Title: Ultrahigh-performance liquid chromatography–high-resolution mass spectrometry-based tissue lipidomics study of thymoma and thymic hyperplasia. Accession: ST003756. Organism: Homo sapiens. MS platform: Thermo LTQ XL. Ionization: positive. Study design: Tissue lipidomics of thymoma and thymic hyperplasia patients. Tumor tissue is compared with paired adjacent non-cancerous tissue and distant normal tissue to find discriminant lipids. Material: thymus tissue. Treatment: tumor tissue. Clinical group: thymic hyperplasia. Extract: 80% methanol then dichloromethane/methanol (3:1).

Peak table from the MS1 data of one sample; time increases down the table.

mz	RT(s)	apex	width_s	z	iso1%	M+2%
360.324	157	1.2e5	8	1	14	-
697.657	157	4.0e4	7	1	47	-
329.353	157	1.7e4	9	-	-	-
623.645	158	5.6e4	9	1	28	8
422.294	158	2.1e4	8	1	18	-
884.543	159	6.1e4	9	1	41	11
676.703	159	1.7e4	7	-	-	-
398.345	161	6.9e4	6	1	13	-
111.091	164	2.2e4	119	-	-	-
167.013	168	1.3e5	85	-	-	-
560.503	169	5.9e4	8	1	27	6
142.026	170	1.3e5	21	-	-	-
670.468	172	9.6e4	12	1	30	6
142.026	181	1.2e5	5	-	-	-
488.394	181	3.1e4	8	1	18	-
125.107	182	2.6e4	35	-	-	-
123.055	183	7.8e4	109	-	-	-
113.107	183	1.8e4	37	-	-	-
536.503	185	4.7e4	16	1	21	5
118.086	187	1.5e5	6	-	-	-
238.144	189	4.7e4	175	-	-	-
116.070	193	9.2e4	114	-	-	-
860.543	193	2.4e4	20	-	-	-
151.035	193	2.3e4	18	-	-	-
142.026	194	1.5e5	11	-	-	-
142.026	196	1.4e5	10	-	-	-
463.245	196	2.2e4	10	1	23	-
167.013	198	1.5e5	54	-	-	-
447.271	198	3.0e4	8	1	20	-
470.347	198	2.4e4	9	1	22	-
393.299	198	1.6e4	9	1	20	-
886.558	198	1.4e4	13	1	45	-
186.044	198	1.3e5	168	1	4	-
410.327	198	1.3e5	9	1	14	-
170.066	198	5.1e4	175	-	-	-
673.528	198	4.2e4	10	1	37	-
468.367	198	1.8e4	9	1	21	-
384.356	198	1.5e4	75	-	-	-
279.160	199	6.3e4	206	-	-	-
125.986	200	4.8e4	132	-	-	-
174.160	201	9.7e4	188	-	-	-
250.956	202	2.5e4	77	-	-	-
592.469	206	1.7e4	15	1	31	-
384.337	208	1.5e4	14	-	-	-
118.086	211	1.3e5	10	-	-	-
422.303	211	9.5e4	109	-	-	-
368.389	213	5.0e4	8	1	15	-
138.055	215	7.8e4	227	-	-	-
118.086	219	1.4e5	10	-	-	-
698.500	220	8.9e4	9	1	29	7
512.466	224	1.5e4	17	1	33	-
384.336	230	1.7e4	30	-	-	-
429.373	231	1.7e4	7	1	23	-
121.122	232	1.3e5	5	-	-	-
304.300	232	3.3e4	170	-	-	-
423.306	232	1.6e4	112	-	-	-
812.545	233	1.2e5	14	1	32	10
838.559	233	5.5e4	9	1	47	12
886.559	233	3.2e4	14	1	58	-
862.559	233	2.4e4	15	-	-	-
118.086	234	1.5e5	22	-	-	-
367.336	234	9.4e4	8	1	15	-
661.528	236	1.8e4	11	1	41	-
752.522	237	1.5e4	17	1	57	18
431.351	238	2.0e4	9	1	29	-
358.368	241	3.3e4	69	-	-	-
828.554	242	9.3e4	11	1	39	11
121.122	244	1.3e5	11	-	-	-
184.170	244	1.6e4	182	-	-	-
814.558	245	1.5e4	10	-	-	-
366.373	246	2.2e4	8	1	23	-
924.559	248	4.0e4	9	1	41	12
113.107	248	2.2e4	78	-	-	-
862.558	248	2.1e4	15	-	-	-
340.357	248	1.8e4	8	-	-	-
384.356	250	2.4e4	22	-	-	-
384.338	250	2.0e4	18	-	-	-
513.520	250	1.6e4	10	1	26	67
121.122	251	1.4e5	5	-	-	-
719.569	252	4.4e4	18	1	44	8
888.573	253	2.5e4	12	1	54	-
878.568	253	2.1e4	11	1	50	22
608.463	254	2.1e4	8	1	26	-
462.147	256	1.4e5	9	1	11	9
713.530	256	1.9e4	10	1	20	-
712.527	259	5.3e4	9	-	-	-
384.335	259	1.8e4	14	-	-	-
814.559	263	7.2e4	12	1	34	-
698.499	264	9.2e4	8	1	39	8
900.560	264	8.9e4	9	1	52	10
132.102	265	1.5e5	8	-	-	-
717.553	266	2.1e4	10	1	48	-
436.341	267	1.7e4	61	1	25	-
443.395	267	1.6e4	77	-	-	-
103.111	269	3.1e4	94	-	-	-
516.426	270	1.4e5	6	1	17	3
544.457	270	3.7e4	7	1	26	-
457.436	270	1.7e4	57	1	33	-
778.539	271	9.3e4	11	1	36	-
384.360	271	2.2e4	46	1	32	-
870.598	272	1.4e4	9	1	64	17
876.559	276	2.3e4	9	1	37	-
384.337	276	2.1e4	20	-	-	-
812.543	277	5.0e4	10	1	43	-
880.584	277	4.7e4	8	1	47	15
431.411	277	2.1e4	56	-	-	-
675.517	277	1.9e4	9	1	59	-
198.079	277	1.5e4	4	-	-	-
382.332	278	2.4e4	92	1	21	-
697.524	278	1.7e4	9	1	39	-
864.573	279	2.3e4	19	1	47	-
443.352	280	1.4e4	12	1	23	-
228.196	281	3.0e4	116	-	-	-
678.507	282	9.3e4	8	1	33	6
508.472	282	4.7e4	8	1	20	-
701.583	285	4.7e4	11	-	-	-
701.531	286	4.4e4	7	1	44	-
701.506	286	2.1e4	10	1	28	-
701.618	286	2.0e4	10	1	46	-
814.560	289	1.2e5	11	1	35	7
723.540	289	3.4e4	10	1	44	-
812.523	289	2.7e4	9	1	44	-
198.081	290	1.7e4	9	-	-	-
798.564	290	1.6e4	10	1	61	-
840.574	291	5.4e4	17	1	48	16
852.550	292	2.3e4	10	1	50	-
702.586	292	1.6e4	4	-	-	-
833.578	293	8.8e4	10	1	13	-
594.485	293	4.0e4	15	-	-	-
762.506	293	3.9e4	13	1	41	-
764.543	293	2.8e4	8	1	39	-
384.336	293	2.4e4	9	-	-	-
771.521	293	1.5e4	11	-	-	-
900.559	296	9.5e4	8	1	46	13
102.091	296	5.7e4	114	-	-	-
773.533	299	1.9e4	5	1	46	-
726.530	300	4.3e4	7	1	40	-
445.367	300	7.9e4	12	1	20	-
1170.746	300	3.4e4	5	1	80	18
767.687	300	3.0e4	40	1	49	-
675.675	300	2.5e4	34	1	47	-
412.378	300	2.3e4	60	1	36	-
926.573	300	2.1e4	6	1	56	26
882.599	301	2.8e4	9	1	50	15
781.539	301	2.3e4	4	-	-	-
890.588	301	1.7e4	8	1	55	-
856.563	301	1.6e4	9	-	-	-
116.143	302	4.1e4	89	-	-	-
840.589	302	2.9e4	6	1	49	-
880.583	302	2.2e4	7	1	73	-
774.565	303	7.5e4	9	1	39	8
728.522	303	4.7e4	25	1	45	59
742.538	303	3.9e4	11	1	46	-
540.497	303	3.0e4	8	-	-	-
701.533	303	2.8e4	10	1	39	-
734.569	303	2.6e4	11	1	42	-
436.342	303	2.4e4	4	-	-	-
790.588	303	1.8e4	12	-	-	-
148.060	304	2.8e4	3	-	-	-
781.526	304	1.5e4	9	-	-	-
752.521	305	3.8e4	15	1	54	-
672.541	305	2.8e4	8	-	-	-
830.535	305	2.3e4	15	-	-	-
422.303	306	1.3e5	13	-	-	-
694.522	306	5.5e4	5	1	41	-
808.513	307	1.3e5	9	1	46	-
311.014	307	5.9e4	14	-	-	-
250.956	307	2.7e4	13	-	-	-
370.257	307	2.3e4	9	2	75	-
148.060	308	9.2e4	8	-	-	-
792.554	308	7.7e4	9	1	45	-
1175.701	308	1.7e4	7	1	46	-
416.365	309	4.9e4	5	-	-	-
764.524	309	1.5e4	4	-	-	-
177.034	310	1.3e5	158	-	-	-
105.042	310	1.2e5	11	-	-	-
834.526	310	6.7e4	7	1	38	-
431.352	310	6.2e4	9	1	28	-
746.512	310	5.8e4	8	1	60	-
814.557	310	5.7e4	12	1	75	-
756.522	310	4.6e4	11	1	39	-
1168.826	310	3.9e4	8	2	150	-
386.378	310	3.6e4	9	1	36	-
727.575	310	2.8e4	11	1	57	-
433.368	310	2.3e4	5	-	-	-
806.949	310	2.0e4	7	2	159	-
816.574	310	2.0e4	11	1	81	-
773.037	310	1.7e4	7	-	-	-
102.033	310	1.6e4	5	-	-	-
806.657	310	1.1e5	9	1	44	-
875.543	310	9.3e4	7	2	105	-
807.499	310	9.1e4	4	-	-	-
825.542	310	6.1e4	5	2	129	-
199.957	310	4.8e4	10	-	-	-
134.045	310	3.8e4	8	-	-	-
503.749	310	3.3e4	6	-	-	-
414.773	310	3.1e4	5	-	-	-
836.538	310	3.0e4	7	-	-	-
505.760	310	2.9e4	8	2	55	-
1192.318	310	2.9e4	11	2	97	-
